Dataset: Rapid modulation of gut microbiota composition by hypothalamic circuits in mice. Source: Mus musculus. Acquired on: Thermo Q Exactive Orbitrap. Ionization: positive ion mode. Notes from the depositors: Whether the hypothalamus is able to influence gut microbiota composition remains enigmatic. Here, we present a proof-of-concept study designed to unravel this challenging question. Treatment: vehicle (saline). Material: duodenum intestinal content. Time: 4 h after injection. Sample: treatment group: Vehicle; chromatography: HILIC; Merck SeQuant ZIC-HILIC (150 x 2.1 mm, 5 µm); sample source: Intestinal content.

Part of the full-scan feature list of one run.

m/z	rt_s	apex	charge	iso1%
209.052	975	1.1e5	-	-
349.190	975	1.1e5	-	-
343.233	975	7.9e4	-	-
404.250	975	6.7e4	-	-
256.175	975	4.9e4	-	-
118.066	978	8.9e5	-	-
274.212	978	3.1e5	-	-
489.303	978	1.2e5	-	-
121.084	978	8.5e4	-	-
137.065	978	7.1e4	-	-
222.149	978	5.3e4	-	-
155.075	978	5.3e4	-	-
181.072	978	5.0e4	-	-
213.123	978	4.8e4	-	-
186.087	978	4.1e4	-	-
137.046	981	1.3e6	-	-
124.087	981	7.9e5	1	8
107.967	981	2.5e5	-	-
148.097	981	2.2e5	-	-
253.129	981	2.1e5	-	-
110.060	981	1.6e5	-	-
215.139	981	1.3e5	-	-
141.066	981	1.1e5	-	-
439.230	981	9.2e4	-	-
142.061	981	6.8e4	-	-
166.098	981	5.8e4	-	-
149.074	981	4.9e4	-	-
241.154	981	3.9e4	-	-
148.043	981	3.5e4	-	-
161.128	984	7.5e5	-	-
373.219	984	3.7e5	-	-
315.202	984	3.6e5	-	-
509.276	984	3.3e5	-	-
279.168	984	2.6e5	-	-
324.228	984	2.2e5	-	-
361.219	984	1.7e5	-	-
883.474	984	1.5e5	1	42
360.224	984	1.3e5	-	-
81.047	984	1.2e5	-	-
156.138	984	8.1e4	-	-
